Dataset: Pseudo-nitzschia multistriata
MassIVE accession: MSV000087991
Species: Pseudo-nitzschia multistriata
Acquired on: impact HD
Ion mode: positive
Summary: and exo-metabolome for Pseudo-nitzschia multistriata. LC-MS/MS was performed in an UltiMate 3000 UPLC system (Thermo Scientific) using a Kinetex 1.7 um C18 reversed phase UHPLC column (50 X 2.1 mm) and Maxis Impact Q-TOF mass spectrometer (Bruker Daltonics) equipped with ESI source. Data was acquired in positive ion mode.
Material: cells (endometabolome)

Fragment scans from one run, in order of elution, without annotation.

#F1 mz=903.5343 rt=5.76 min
Peak m/z & Relative intensity \\
311.242 & 61 \\
515.241 & 39 \\
531.239 & 15 \\
533.260 & 22 \\
575.275 & 31 \\
591.255 & 81 \\
592.257 & 39 \\
593.274 & 85 \\
594.281 & 25 \\
595.275 & 17 \\
608.266 & 24 \\
609.271 & 63 \\
610.285 & 18 \\
667.310 & 22 \\
843.500 & 73 \\
844.523 & 45 \\
845.525 & 23 \\
869.518 & 30 \\
883.562 & 15 \\
885.539 & 18 \\
901.557 & 31 \\
903.534 & 999 \\

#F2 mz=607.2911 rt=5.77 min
Peak m/z & Relative intensity \\
237.095 & 48 \\
239.159 & 49 \\
313.250 & 109 \\
323.135 & 89 \\
393.187 & 58 \\
505.224 & 49 \\
547.266 & 340 \\
548.270 & 153 \\
607.290 & 999 \\

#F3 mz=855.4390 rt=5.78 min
Peak m/z & Relative intensity \\
184.048 & 60 \\
230.975 & 67 \\
289.147 & 37 \\
325.203 & 91 \\
327.179 & 49 \\
345.193 & 71 \\
399.245 & 153 \\
400.253 & 80 \\
509.300 & 42 \\
571.217 & 35 \\
629.419 & 999 \\
630.423 & 509 \\
631.428 & 69 \\
671.420 & 59 \\
853.474 & 69 \\
855.442 & 120 \\

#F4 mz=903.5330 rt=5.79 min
Peak m/z & Relative intensity \\
311.244 & 61 \\
487.255 & 20 \\
515.242 & 32 \\
575.272 & 40 \\
593.277 & 52 \\
594.277 & 44 \\
605.238 & 20 \\
607.287 & 20 \\
609.262 & 31 \\
625.278 & 19 \\
626.265 & 21 \\
649.303 & 39 \\
843.516 & 101 \\
844.515 & 66 \\
870.531 & 24 \\
883.539 & 19 \\
884.544 & 23 \\
901.543 & 28 \\
903.532 & 999 \\

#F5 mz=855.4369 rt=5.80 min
Peak m/z & Relative intensity \\
230.979 & 32 \\
248.981 & 37 \\
281.121 & 32 \\
305.203 & 43 \\
341.051 & 30 \\
345.188 & 74 \\
399.240 & 166 \\
533.220 & 45 \\
571.216 & 33 \\
625.260 & 62 \\
629.416 & 999 \\
630.419 & 438 \\
631.421 & 110 \\
632.429 & 41 \\
671.418 & 30 \\
852.473 & 28 \\
853.423 & 33 \\
853.481 & 46 \\

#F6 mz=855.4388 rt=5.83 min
Peak m/z & Relative intensity \\
184.049 & 58 \\
230.973 & 34 \\
305.198 & 33 \\
327.183 & 30 \\
345.191 & 84 \\
381.227 & 35 \\
399.241 & 121 \\
400.241 & 61 \\
607.256 & 52 \\
625.268 & 54 \\
629.417 & 999 \\
630.425 & 342 \\
631.427 & 120 \\
853.437 & 64 \\
853.482 & 86 \\
855.440 & 140 \\

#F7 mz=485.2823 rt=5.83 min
Peak m/z & Relative intensity \\
95.052 & 35 \\
98.948 & 101 \\
137.033 & 38 \\
154.984 & 106 \\
165.135 & 36 \\
173.000 & 82 \\
181.060 & 63 \\
257.234 & 50 \\
295.135 & 45 \\
311.243 & 54 \\
313.262 & 999 \\
314.263 & 182 \\
427.231 & 35 \\

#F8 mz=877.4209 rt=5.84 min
Peak m/z & Relative intensity \\
181.060 & 57 \\
184.048 & 51 \\
249.126 & 45 \\
329.013 & 53 \\
329.146 & 47 \\
575.190 & 152 \\
576.182 & 41 \\
629.234 & 95 \\
630.246 & 51 \\
877.421 & 999 \\

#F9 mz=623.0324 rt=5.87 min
Peak m/z & Relative intensity \\
105.036 & 44 \\
119.053 & 44 \\
173.108 & 66 \\
245.922 & 49 \\
269.916 & 72 \\
329.944 & 72 \\
331.944 & 144 \\
351.950 & 74 \\
353.944 & 67 \\
391.963 & 55 \\
393.961 & 181 \\
413.978 & 99 \\
415.962 & 137 \\
455.984 & 207 \\
457.971 & 81 \\
475.992 & 186 \\
477.982 & 308 \\
540.003 & 999 \\
541.010 & 111 \\
558.016 & 258 \\
559.017 & 49 \\
623.031 & 910 \\

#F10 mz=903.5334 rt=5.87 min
Peak m/z & Relative intensity \\
305.969 & 37 \\
459.222 & 39 \\
473.223 & 46 \\
515.239 & 116 \\
516.242 & 79 \\
565.240 & 45 \\
575.262 & 345 \\
576.266 & 143 \\
591.260 & 65 \\
593.255 & 40 \\
608.270 & 83 \\
609.269 & 202 \\
610.269 & 105 \\
625.252 & 43 \\
843.513 & 96 \\
844.509 & 35 \\
883.548 & 50 \\
884.545 & 44 \\
885.550 & 73 \\
887.564 & 36 \\
901.546 & 122 \\
903.533 & 999 \\

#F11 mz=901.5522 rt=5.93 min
Peak m/z & Relative intensity \\
325.153 & 55 \\
459.214 & 67 \\
473.229 & 136 \\
487.248 & 61 \\
515.240 & 311 \\
516.249 & 135 \\
547.269 & 94 \\
548.271 & 58 \\
575.262 & 999 \\
576.267 & 375 \\
623.258 & 106 \\
623.294 & 95 \\
625.265 & 55 \\
885.556 & 57 \\
886.567 & 77 \\
898.495 & 56 \\
901.560 & 118 \\

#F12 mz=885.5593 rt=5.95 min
Peak m/z & Relative intensity \\
533.253 & 400 \\
534.257 & 159 \\
535.257 & 42 \\
549.244 & 37 \\
559.225 & 27 \\
560.234 & 29 \\
575.268 & 20 \\
591.256 & 230 \\
592.266 & 416 \\
593.273 & 999 \\
594.279 & 387 \\
595.281 & 79 \\
608.268 & 66 \\
609.271 & 149 \\
610.269 & 25 \\
835.521 & 45 \\
867.546 & 383 \\
868.545 & 263 \\
869.556 & 102 \\
870.577 & 41 \\
882.476 & 29 \\
885.560 & 403 \\

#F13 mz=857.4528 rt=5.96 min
Peak m/z & Relative intensity \\
184.049 & 36 \\
215.164 & 31 \\
230.975 & 43 \\
325.198 & 115 \\
347.206 & 64 \\
399.241 & 139 \\
507.272 & 35 \\
607.254 & 46 \\
623.275 & 33 \\
624.287 & 32 \\
625.266 & 138 \\
626.285 & 34 \\
629.418 & 433 \\
630.426 & 77 \\
631.434 & 999 \\
632.433 & 369 \\
633.443 & 45 \\
673.453 & 39 \\
675.448 & 33 \\
854.483 & 55 \\
855.454 & 32 \\
857.443 & 127 \\

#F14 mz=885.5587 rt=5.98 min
Peak m/z & Relative intensity \\
531.237 & 62 \\
532.241 & 32 \\
533.251 & 467 \\
534.256 & 173 \\
535.267 & 46 \\
549.242 & 29 \\
565.265 & 28 \\
575.254 & 32 \\
591.259 & 218 \\
592.269 & 472 \\
593.271 & 999 \\
594.278 & 337 \\
595.287 & 56 \\
607.268 & 34 \\
608.253 & 57 \\
609.272 & 113 \\
610.272 & 51 \\
867.542 & 337 \\
868.551 & 230 \\
869.558 & 89 \\
883.461 & 41 \\
885.559 & 664 \\

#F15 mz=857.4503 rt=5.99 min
Peak m/z & Relative intensity \\
325.201 & 33 \\
347.208 & 27 \\
351.162 & 29 \\
399.239 & 64 \\
625.264 & 129 \\
629.414 & 195 \\
630.421 & 100 \\
631.434 & 999 \\
632.434 & 312 \\
633.448 & 95 \\
854.479 & 43 \\
857.449 & 29 \\

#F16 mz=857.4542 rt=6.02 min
Peak m/z & Relative intensity \\
184.051 & 83 \\
194.173 & 42 \\
230.976 & 47 \\
307.213 & 71 \\
345.192 & 74 \\
399.239 & 209 \\
400.250 & 61 \\
573.229 & 111 \\
607.246 & 57 \\
625.263 & 80 \\
629.416 & 329 \\
630.417 & 176 \\
631.433 & 999 \\
632.436 & 518 \\
633.441 & 148 \\
634.414 & 47 \\
853.477 & 73 \\
855.453 & 55 \\
857.458 & 117 \\

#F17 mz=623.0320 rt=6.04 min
Peak m/z & Relative intensity \\
204.952 & 60 \\
245.921 & 49 \\
289.929 & 57 \\
290.911 & 66 \\
331.945 & 132 \\
333.936 & 48 \\
351.949 & 120 \\
353.943 & 77 \\
391.971 & 56 \\
393.961 & 234 \\
413.969 & 163 \\
415.964 & 138 \\
455.981 & 204 \\
457.977 & 77 \\
475.989 & 188 \\
477.984 & 353 \\
478.980 & 75 \\
540.002 & 908 \\
541.007 & 85 \\
558.016 & 364 \\
559.017 & 54 \\
623.031 & 999 \\

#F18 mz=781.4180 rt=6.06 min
Peak m/z & Relative intensity \\
118.089 & 25 \\
122.065 & 64 \\
124.968 & 38 \\
165.061 & 23 \\
184.050 & 999 \\
185.051 & 69 \\
230.975 & 29 \\
248.987 & 44 \\
285.228 & 41 \\
311.241 & 31 \\
325.221 & 92 \\
345.198 & 106 \\
459.195 & 22 \\
473.252 & 22 \\
542.320 & 20 \\
551.243 & 43 \\
555.401 & 511 \\
556.403 & 220 \\
557.404 & 34 \\
778.540 & 36 \\
779.539 & 27 \\
781.428 & 81 \\

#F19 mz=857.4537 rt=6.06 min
Peak m/z & Relative intensity \\
184.052 & 158 \\
399.242 & 55 \\
400.242 & 64 \\
629.430 & 182 \\
630.422 & 92 \\
631.435 & 999 \\
632.442 & 284 \\
633.440 & 137 \\
854.490 & 67 \\
857.451 & 101 \\

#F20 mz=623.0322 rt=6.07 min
Peak m/z & Relative intensity \\
287.934 & 61 \\
289.931 & 84 \\
329.944 & 43 \\
331.943 & 45 \\
333.946 & 43 \\
351.951 & 68 \\
352.932 & 58 \\
353.946 & 47 \\
373.954 & 42 \\
393.964 & 233 \\
395.954 & 54 \\
413.968 & 93 \\
415.968 & 143 \\
455.981 & 204 \\
457.978 & 51 \\
475.988 & 190 \\
477.985 & 318 \\
478.982 & 44 \\
540.002 & 975 \\
541.004 & 101 \\
558.015 & 387 \\
623.031 & 999 \\

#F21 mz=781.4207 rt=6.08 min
Peak m/z & Relative intensity \\
98.950 & 20 \\
122.065 & 64 \\
124.055 & 22 \\
184.049 & 999 \\
185.054 & 69 \\
186.051 & 20 \\
230.967 & 35 \\
325.226 & 55 \\
345.188 & 54 \\
495.255 & 31 \\
549.479 & 26 \\
551.252 & 43 \\
555.401 & 699 \\
556.402 & 225 \\
557.399 & 43 \\
596.479 & 31 \\
607.380 & 27 \\
663.453 & 24 \\
778.541 & 62 \\
779.423 & 21 \\
779.552 & 31 \\
781.410 & 66 \\

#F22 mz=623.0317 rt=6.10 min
Peak m/z & Relative intensity \\
287.931 & 44 \\
289.927 & 83 \\
290.913 & 40 \\
291.927 & 41 \\
331.942 & 181 \\
351.949 & 100 \\
353.953 & 43 \\
373.952 & 67 \\
393.961 & 245 \\
413.969 & 111 \\
415.966 & 138 \\
455.980 & 157 \\
457.980 & 83 \\
475.989 & 286 \\
477.986 & 368 \\
478.980 & 40 \\
493.999 & 45 \\
495.994 & 52 \\
540.003 & 896 \\
541.003 & 123 \\
558.016 & 350 \\
623.033 & 999 \\

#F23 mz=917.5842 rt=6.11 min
Peak m/z & Relative intensity \\
479.238 & 37 \\
551.264 & 999 \\
552.270 & 472 \\
553.270 & 159 \\
579.263 & 56 \\
580.262 & 39 \\
607.258 & 95 \\
608.256 & 69 \\
638.272 & 62 \\
639.283 & 491 \\
640.285 & 266 \\
641.295 & 51 \\
830.576 & 145 \\
831.535 & 35 \\
831.585 & 80 \\
885.566 & 63 \\
914.494 & 37 \\
917.584 & 412 \\

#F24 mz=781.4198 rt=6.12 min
Peak m/z & Relative intensity \\
86.059 & 21 \\
122.066 & 105 \\
124.970 & 24 \\
165.062 & 26 \\
184.051 & 999 \\
185.051 & 37 \\
305.208 & 23 \\
325.224 & 51 \\
345.190 & 76 \\
495.256 & 32 \\
551.239 & 49 \\
551.334 & 32 \\
555.400 & 506 \\
556.401 & 185 \\
557.406 & 56 \\
595.471 & 20 \\
597.414 & 25 \\
607.382 & 32 \\
663.462 & 26 \\
778.545 & 25 \\
779.542 & 21 \\
781.425 & 101 \\

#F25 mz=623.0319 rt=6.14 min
Peak m/z & Relative intensity \\
269.919 & 49 \\
287.932 & 49 \\
289.928 & 50 \\
290.916 & 51 \\
291.926 & 66 \\
331.943 & 105 \\
332.931 & 50 \\
333.937 & 60 \\
351.951 & 58 \\
353.950 & 68 \\
393.962 & 243 \\
413.968 & 134 \\
415.964 & 114 \\
455.980 & 208 \\
457.980 & 55 \\
475.989 & 222 \\
477.981 & 355 \\
478.982 & 55 \\
540.003 & 972 \\
541.005 & 168 \\
558.017 & 331 \\
623.034 & 999 \\

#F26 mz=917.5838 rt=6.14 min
Peak m/z & Relative intensity \\
480.249 & 22 \\
536.223 & 21 \\
551.265 & 999 \\
552.267 & 454 \\
553.273 & 141 \\
578.258 & 22 \\
606.294 & 24 \\
607.249 & 43 \\
609.271 & 21 \\
638.272 & 23 \\
639.280 & 352 \\
640.286 & 125 \\
641.287 & 56 \\
830.580 & 76 \\
831.568 & 31 \\
885.576 & 20 \\
917.585 & 379 \\

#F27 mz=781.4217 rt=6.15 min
Peak m/z & Relative intensity \\
122.064 & 97 \\
165.064 & 23 \\
184.050 & 999 \\
185.054 & 52 \\
248.989 & 23 \\
311.247 & 44 \\
325.222 & 82 \\
345.199 & 46 \\
346.192 & 27 \\
387.201 & 30 \\
547.473 & 22 \\
549.490 & 26 \\
551.255 & 36 \\
551.317 & 36 \\
555.401 & 614 \\
556.402 & 236 \\
557.405 & 70 \\
571.216 & 53 \\
597.491 & 23 \\
778.544 & 69 \\
779.540 & 28 \\
781.426 & 82 \\

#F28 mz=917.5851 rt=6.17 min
Peak m/z & Relative intensity \\
259.091 & 20 \\
503.242 & 23 \\
537.245 & 22 \\
551.262 & 999 \\
552.268 & 523 \\
552.484 & 22 \\
553.271 & 160 \\
579.259 & 47 \\
607.253 & 54 \\
621.265 & 29 \\
638.270 & 56 \\
639.279 & 305 \\
640.283 & 169 \\
641.295 & 27 \\
771.572 & 27 \\
830.576 & 72 \\
831.571 & 58 \\
832.584 & 30 \\
885.547 & 43 \\
917.588 & 313 \\

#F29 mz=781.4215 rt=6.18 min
Peak m/z & Relative intensity \\
122.067 & 79 \\
184.050 & 999 \\
230.975 & 90 \\
248.987 & 34 \\
325.228 & 31 \\
326.224 & 40 \\
331.230 & 43 \\
345.193 & 43 \\
495.252 & 42 \\
551.248 & 36 \\
551.333 & 35 \\
555.400 & 663 \\
556.399 & 187 \\
557.422 & 45 \\
558.428 & 66 \\
595.469 & 42 \\
778.525 & 33 \\
779.448 & 36 \\
779.540 & 71 \\

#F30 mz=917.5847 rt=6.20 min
Peak m/z & Relative intensity \\
551.264 & 999 \\
552.266 & 642 \\
553.270 & 185 \\
554.265 & 90 \\
565.245 & 44 \\
578.249 & 62 \\
579.270 & 51 \\
607.260 & 116 \\
638.278 & 57 \\
639.284 & 515 \\
640.292 & 198 \\
641.271 & 100 \\
830.568 & 100 \\
831.574 & 104 \\
885.551 & 43 \\
917.584 & 602 \\
